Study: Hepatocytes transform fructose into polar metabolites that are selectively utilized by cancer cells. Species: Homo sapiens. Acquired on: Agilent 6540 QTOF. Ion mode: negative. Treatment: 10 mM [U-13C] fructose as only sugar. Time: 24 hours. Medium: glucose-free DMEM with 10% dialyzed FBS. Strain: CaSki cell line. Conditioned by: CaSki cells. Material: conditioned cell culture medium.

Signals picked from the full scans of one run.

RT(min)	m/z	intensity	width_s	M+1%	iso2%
11.82	374.884	1.0e3	35	-	-
11.82	314.884	7.7e2	6	-	-
11.82	258.879	7.2e2	18	-	-
11.82	486.842	6.8e2	8	-	-
11.82	386.047	6.3e2	32	-	-
11.82	394.882	5.8e2	5	-	-
11.82	764.764	5.8e2	8	-	-
11.82	1582.676	5.6e2	14	-	-
11.84	230.917	1.5e3	22	-	-
11.84	254.890	1.5e3	4	-	-
11.84	256.882	9.0e2	17	-	-
11.86	358.913	1.3e3	26	-	-
11.86	579.806	1.1e3	20	-	-
11.86	224.879	7.7e2	20	-	-
11.86	538.962	5.4e2	18	-	-
11.87	90.974	1.0e3	33	-	-
11.87	755.767	5.8e2	13	-	-
11.87	210.983	5.6e2	12	-	-
11.89	256.880	1.1e3	17	-	-
11.89	264.957	1.0e3	28	-	-
11.89	534.880	6.2e2	8	-	-
11.92	280.988	1.4e3	24	-	-
11.92	564.841	7.3e2	36	-	-
11.92	226.878	6.5e2	28	-	-
11.92	977.785	6.0e2	11	82	-
11.92	664.935	5.7e2	28	-	-
11.92	95.986	5.6e2	8	-	-
11.92	1065.775	5.4e2	33	-	-
11.94	283.267	1.1e3	46	-	-
11.94	614.938	8.9e2	23	-	-
11.94	790.832	7.5e2	21	-	-
11.94	119.000	6.3e2	7	-	-
11.96	977.794	9.5e2	28	-	-
11.96	348.873	7.3e2	15	-	-
11.96	130.997	5.5e2	8	-	-
11.97	198.931	6.3e2	5	-	-
11.99	193.026	1.2e3	8	-	-
11.99	170.994	7.0e2	7	-	-
11.99	1083.805	6.8e2	38	-	-
11.99	338.910	5.6e2	14	-	-
12.01	966.800	1.4e3	31	-	-
12.01	449.893	9.4e2	18	-	-
12.01	180.993	8.1e2	26	-	-
12.01	1083.815	6.0e2	11	-	-
12.02	144.982	1.5e3	22	-	-
12.02	564.936	1.4e3	56	-	-
12.02	514.938	1.3e3	63	-	-
12.02	264.953	8.3e2	17	-	-
12.02	889.809	8.3e2	12	-	-
12.02	240.995	7.8e2	7	-	-
12.02	995.826	7.7e2	28	-	-
12.04	488.965	7.4e2	22	-	-
12.06	252.940	1.9e3	29	-	-
12.06	314.949	1.6e3	23	-	-
12.06	193.030	9.3e2	5	-	-
12.06	118.998	8.4e2	18	-	-
12.06	182.997	6.9e2	19	-	-
12.06	106.005	5.8e2	14	-	-
12.07	293.182	1.9e3	8	-	-
12.07	907.838	8.6e2	17	-	-
12.07	801.820	8.0e2	11	-	-
12.07	212.914	7.7e2	45	-	-
12.07	290.997	7.6e2	10	-	-
12.09	290.992	1.2e3	6	-	-
12.09	907.851	8.3e2	18	-	-
12.09	340.988	5.8e2	12	-	-
12.09	178.996	5.4e2	9	-	-
12.11	281.938	8.1e2	22	-	-
12.11	122.990	5.9e2	20	-	-
12.12	562.876	1.3e3	27	-	-
12.12	936.872	1.0e3	90	-	-
12.12	128.037	7.5e2	12	-	-
12.12	534.875	5.7e2	18	-	-
12.14	726.803	1.9e3	90	20	-
12.14	724.834	1.7e3	284	-	-
12.14	160.940	1.1e3	14	-	-
12.14	112.986	8.1e2	27	-	-
12.14	1171.792	5.9e2	20	-	-
12.16	388.972	1.7e3	43	-	-
12.16	166.982	8.9e2	6	-	-
12.16	348.870	8.8e2	5	-	-
12.16	1006.821	5.6e2	20	59	-
12.17	273.932	1.5e3	12	-	-
12.17	314.954	1.2e3	18	-	-
12.17	60.994	1.0e3	42	-	-
12.17	282.988	7.8e2	6	-	-
12.17	290.988	7.8e2	5	-	-
12.17	149.008	6.8e2	34	-	-
12.17	203.939	6.1e2	20	-	-
12.17	710.840	5.7e2	47	-	-
12.19	902.777	1.2e3	5	-	-
12.21	338.972	1.7e3	15	-	-
12.21	562.881	1.1e3	17	-	-
12.22	216.982	8.2e2	6	-	-
12.22	488.970	7.9e2	10	-	-
12.22	104.000	6.7e2	34	-	-
12.24	438.968	1.2e3	37	-	-
12.24	614.934	8.6e2	25	-	-
12.24	889.814	7.3e2	15	-	-
12.24	254.886	6.6e2	9	-	-
12.26	170.997	1.0e3	71	-	-
12.26	801.829	7.0e2	17	-	-
12.27	119.001	8.3e2	12	-	-
12.27	107.935	5.9e2	20	-	-
12.27	538.965	5.5e2	24	-	-
12.29	289.992	7.3e2	24	-	-
12.29	182.996	6.5e2	23	-	-
12.29	740.806	6.0e2	22	-	-
12.31	220.989	5.5e2	9	-	-
12.34	234.929	1.3e3	28	-	-
12.34	290.993	1.0e3	23	-	-
12.34	1054.793	7.8e2	12	-	-
12.34	1006.809	6.0e2	6	-	-
12.34	388.876	5.8e2	7	-	-
12.36	194.032	1.9e3	9	-	-
12.36	195.033	1.7e3	13	-	-
12.36	196.040	1.2e3	9	-	-
12.36	368.988	9.9e2	10	-	-
12.37	902.767	8.7e2	27	-	-
12.37	372.968	7.0e2	7	-	-
12.37	98.968	6.4e2	8	-	-
12.37	222.987	5.5e2	8	-	-
12.39	1112.832	8.5e2	46	-	-
12.39	120.996	7.2e2	19	-	-
12.39	122.993	5.8e2	9	-	-
12.41	322.983	6.7e2	37	-	-
12.42	144.980	1.5e3	24	-	-
12.42	340.993	7.1e2	13	-	-
12.44	328.911	1.2e3	20	-	-
12.44	298.001	6.6e2	14	-	-
12.46	338.975	1.8e3	79	-	-
12.46	184.990	7.3e2	33	-	-
12.46	612.768	5.6e2	8	-	-
12.47	280.989	1.3e3	48	-	-
12.47	173.010	1.3e3	28	-	-
12.47	166.983	8.2e2	16	-	-
12.47	564.839	5.8e2	21	-	-
12.49	149.010	7.4e2	22	-	-
12.49	106.003	6.0e2	8	-	-
12.51	98.963	7.9e2	34	-	-
12.51	112.985	7.4e2	11	-	-
12.51	114.935	6.4e2	8	-	-
12.52	200.959	1.3e3	12	-	-
12.52	60.997	8.3e2	16	-	-
12.52	358.907	7.4e2	4	-	-
12.52	982.015	5.9e2	8	-	-
12.54	292.950	1.3e3	51	-	-
12.54	562.876	1.2e3	71	-	-
12.54	252.938	1.0e3	38	-	-
12.54	95.982	9.7e2	174	-	-
12.54	289.989	7.6e2	6	-	-
12.54	281.944	7.4e2	5	-	-
12.54	205.041	6.5e2	10	-	-
12.56	352.932	1.9e3	20	-	-
12.56	392.880	1.6e3	77	-	-
12.56	194.990	1.6e3	109	-	-
12.56	230.989	1.1e3	16	-	-
12.56	283.269	1.0e3	8	-	-
12.57	115.004	6.3e2	37	-	-
12.61	180.991	6.7e2	7	-	-
12.61	678.679	5.4e2	33	-	-
12.62	616.765	1.5e3	32	-	-
12.64	283.265	9.6e2	20	-	-
12.64	393.861	6.2e2	7	-	-
12.64	210.990	6.1e2	12	-	-
12.66	114.938	7.3e2	23	-	-
12.67	322.985	6.7e2	6	-	-
12.67	112.989	6.6e2	12	-	-
12.67	358.914	6.1e2	11	-	-
12.69	117.017	1.9e3	10	-	-
12.69	351.318	9.3e2	15	-	-
12.69	674.675	5.8e2	13	-	-
12.71	161.012	1.8e3	16	-	-
12.71	352.939	1.4e3	9	-	-
12.71	123.903	1.2e3	104	-	-
12.71	305.878	1.1e3	5	-	-
12.72	111.009	1.6e3	74	-	-
12.74	173.009	1.2e3	31	-	-
12.74	438.973	1.1e3	14	-	-
12.74	230.987	1.1e3	8	-	-
12.74	214.943	9.0e2	11	-	-
12.74	125.901	8.0e2	13	-	-
12.74	907.839	5.7e2	12	-	-
12.74	107.939	5.4e2	13	-	-
12.76	684.275	8.2e2	98	-	-
12.77	140.983	1.4e3	92	-	-
12.77	388.972	1.3e3	22	-	-
12.77	367.991	1.1e3	51	-	-
12.77	166.983	1.0e3	27	-	-
12.77	345.991	9.7e2	11	-	-
12.77	205.040	8.1e2	9	-	-
12.77	154.968	6.4e2	19	-	-
12.77	293.996	5.8e2	6	-	-
12.79	372.904	1.5e3	145	-	-
12.82	444.977	9.8e2	66	-	-
12.82	372.971	7.3e2	8	-	-
12.82	122.991	7.2e2	35	-	-
12.82	322.978	6.4e2	35	-	-
12.84	204.036	7.2e2	10	-	-
12.84	117.955	6.5e2	38	-	-
12.86	490.968	1.4e3	83	-	-
12.86	345.995	9.1e2	15	-	-
12.86	241.000	7.6e2	21	-	-
12.86	281.943	5.5e2	11	-	-
12.87	230.990	1.2e3	6	-	-
12.87	346.871	1.0e3	27	-	-
12.87	200.960	9.4e2	6	-	-
12.87	129.022	6.9e2	25	-	-
12.87	184.995	6.3e2	7	-	-
12.89	900.799	1.1e3	88	-	-
12.89	142.015	5.4e2	16	-	-
12.91	107.936	7.6e2	26	-	-
12.91	514.943	7.4e2	8	-	-
12.92	280.986	9.8e2	13	-	-
12.92	160.946	7.6e2	11	-	-
12.92	212.917	6.8e2	11	-	-
12.92	614.931	6.5e2	40	-	-
12.92	330.907	6.3e2	10	-	-
12.94	125.902	8.2e2	16	-	-
12.94	348.873	7.6e2	56	-	-
12.94	613.767	6.6e2	9	-	-
12.94	390.984	5.6e2	21	-	-
12.96	144.979	1.7e3	191	-	-
12.96	292.949	9.7e2	26	-	-
12.96	564.839	5.4e2	12	-	-
12.96	273.929	5.3e2	12	-	-
12.97	295.990	5.4e2	9	-	-
12.99	438.970	1.2e3	20	-	-
12.99	1112.837	6.1e2	26	-	-
12.99	304.983	5.7e2	9	-	-
13.01	234.929	1.4e3	34	-	-
13.01	448.895	1.4e3	23	-	-
13.01	528.888	8.3e2	13	-	-
13.01	252.019	5.9e2	6	-	-
13.02	147.031	1.2e3	65	-	-
13.04	550.841	8.2e2	34	-	-
13.04	514.936	8.0e2	20	-	-
13.04	58.030	7.8e2	86	-	-
13.04	114.936	6.7e2	21	-	-
13.04	212.913	5.7e2	20	-	-
13.04	289.990	5.6e2	13	-	-
13.06	316.968	5.8e2	7	-	-
13.06	194.870	5.7e2	17	-	-
13.07	112.985	8.1e2	24	-	-
13.07	252.940	7.8e2	9	-	-
13.07	982.002	7.5e2	115	-	-
13.07	134.021	7.0e2	14	-	-
13.07	281.942	5.4e2	12	-	-
13.11	352.944	1.4e3	21	-	-
13.11	233.032	6.8e2	11	-	-
13.11	221.028	5.9e2	9	-	-
13.11	182.992	5.8e2	8	-	-
13.12	328.910	1.2e3	23	-	-
13.12	346.862	7.6e2	4	-	-
13.12	282.991	6.4e2	7	-	-
13.12	358.908	6.1e2	22	-	-
13.14	280.991	8.4e2	7	-	-
13.16	158.995	1.8e3	38	-	-
13.16	430.289	1.1e3	5	-	-
13.16	352.309	5.6e2	9	-	-
13.17	119.000	7.9e2	30	-	-
13.17	240.999	6.8e2	13	-	-
13.17	180.996	5.6e2	10	-	-
13.19	374.879	7.4e2	42	-	-
13.19	131.998	6.8e2	10	-	-
13.19	120.995	6.4e2	33	-	-
13.21	208.021	1.0e3	25	-	-
13.21	514.944	8.8e2	7	-	-
13.21	292.952	7.9e2	31	-	-
13.21	219.018	5.9e2	6	-	-
13.21	179.004	5.8e2	17	-	-
13.22	255.236	1.8e3	82	-	-
13.22	352.941	1.4e3	6	-	-
13.22	304.981	6.3e2	4	-	-
13.22	112.985	5.8e2	5	-	-
13.24	330.910	7.8e2	19	-	-
13.24	528.889	7.7e2	25	-	-
13.26	283.268	1.1e3	37	-	-
13.26	382.982	1.0e3	27	-	-
13.26	140.987	7.8e2	12	-	-
13.26	160.949	7.8e2	11	-	-
13.26	170.995	7.5e2	12	-	-
13.27	263.100	8.0e2	23	-	-
13.27	315.852	5.9e2	11	-	-
13.27	348.873	5.4e2	8	-	-
13.29	274.898	1.6e3	8	-	-
13.31	230.990	1.1e3	45	-	-
13.31	252.940	9.8e2	16	-	-
13.31	210.989	7.5e2	5	-	-
13.31	981.996	6.4e2	7	-	-
13.31	134.015	5.7e2	9	-	-
13.32	193.017	1.8e3	6	-	-
13.32	550.849	6.8e2	6	-	-
13.34	194.933	1.1e3	8	-	-
13.34	494.972	6.7e2	23	-	-
13.34	106.004	6.2e2	16	-	-
13.36	219.014	6.7e2	8	-	-
13.37	149.011	1.6e3	19	-	-
13.37	448.895	1.2e3	25	-	-
13.37	160.948	6.8e2	26	-	-
13.39	351.929	1.5e3	27	-	-
13.39	350.317	1.5e3	19	-	-
13.39	200.957	1.2e3	77	-	-
13.39	283.269	9.0e2	10	-	-
13.39	245.883	8.4e2	18	-	-
13.41	461.255	9.5e2	27	-	-
13.41	147.034	8.0e2	14	-	-
13.41	514.940	7.8e2	15	-	-
13.41	128.037	6.8e2	22	-	-
13.41	166.986	5.6e2	7	-	-
13.42	210.993	9.7e2	11	-	-
13.42	226.989	6.4e2	6	-	-
13.42	180.991	6.3e2	16	-	-
13.44	115.005	9.1e2	51	-	-
13.46	60.994	9.6e2	73	-	-
13.46	225.010	9.3e2	13	-	-
13.46	166.982	6.0e2	10	-	-
13.47	98.966	8.0e2	48	-	-
13.47	214.939	6.9e2	14	-	-
13.47	518.273	6.8e2	24	-	-
13.47	239.982	5.6e2	8	-	-
13.49	346.818	1.2e3	16	-	-
13.49	210.989	9.9e2	17	-	-
13.49	579.802	9.5e2	76	-	-
13.49	328.907	8.7e2	7	-	-
13.49	374.887	6.6e2	15	-	-
13.51	438.970	1.3e3	80	-	-
13.51	562.879	1.1e3	24	-	-
13.51	461.250	1.0e3	7	-	-
13.51	173.009	8.5e2	18	-	-
13.51	614.936	5.6e2	12	-	-
13.51	902.767	5.4e2	31	-	-
13.52	324.980	1.8e3	11	-	-
13.52	388.973	1.3e3	26	-	-
13.52	107.936	7.9e2	20	-	-
13.52	936.862	6.8e2	12	-	-
13.52	210.009	5.9e2	10	-	-
13.54	170.998	8.8e2	60	-	-
13.54	290.988	7.6e2	7	-	-
13.54	128.038	6.9e2	11	-	-
13.54	118.999	6.6e2	6	-	-
13.54	348.868	5.8e2	4	-	-
13.56	358.912	5.8e2	10	-	-
13.57	689.161	6.3e2	26	-	-
13.59	125.901	9.3e2	25	-	-
13.59	372.971	6.4e2	10	-	-
13.62	351.815	1.4e3	49	-	-
13.62	527.894	9.7e2	41	-	-
13.64	350.316	1.7e3	60	-	-
13.64	703.636	1.5e3	43	-	-
13.66	280.992	9.5e2	10	-	-
13.66	252.936	9.0e2	17	-	-
13.66	104.000	7.7e2	95	-	-
13.66	230.922	5.6e2	16	-	-
13.67	335.910	8.7e2	17	-	-
13.69	461.253	6.4e2	13	-	-
13.69	226.002	5.5e2	20	-	-
13.71	464.866	1.3e3	10	-	-
13.71	286.932	9.6e2	9	-	-
13.71	219.920	6.2e2	8	-	-
13.71	160.952	6.0e2	5	-	-
13.72	113.937	1.6e3	12	-	-
13.72	290.805	8.7e2	8	-	-
13.72	341.309	7.5e2	38	-	-
13.72	210.985	6.5e2	4	-	-
13.72	322.979	6.4e2	14	-	-
13.72	117.955	5.7e2	17	-	-
13.74	143.903	9.4e2	7	-	-
13.74	224.871	8.8e2	14	-	-
13.76	212.912	1.8e3	12	-	-
13.76	226.992	8.1e2	39	-	-
13.76	452.921	7.6e2	13	-	-
13.76	502.920	7.4e2	7	-	-
13.76	116.931	6.8e2	8	-	-
13.76	552.905	5.5e2	10	-	-
13.77	552.914	6.9e2	12	-	-
13.77	219.916	6.4e2	14	-	-
13.79	230.991	1.1e3	16	-	-
13.79	982.001	6.6e2	85	-	-
13.81	115.004	8.9e2	8	-	-
13.81	315.854	8.6e2	38	-	-
13.82	434.006	6.8e2	9	-	-
13.82	518.272	6.4e2	12	-	-
13.84	936.876	7.3e2	40	-	-
13.86	200.955	1.1e3	133	-	-
13.86	78.959	5.8e2	5	-	-
13.87	87.008	5.6e2	25	-	-
13.89	351.925	1.4e3	21	-	-
13.89	328.913	9.2e2	7	-	-
13.89	210.915	8.3e2	7	-	-
13.89	330.906	5.8e2	12	-	-
13.89	494.970	5.5e2	17	-	-
13.91	160.947	7.9e2	58	-	-
13.91	149.014	7.4e2	7	-	-
13.92	210.994	1.3e3	8	-	-
13.92	178.012	6.9e2	15	-	-
13.92	180.995	5.8e2	19	-	-
13.94	241.002	1.2e3	31	-	-
13.94	245.882	1.1e3	64	-	-
13.94	214.939	7.1e2	26	-	-
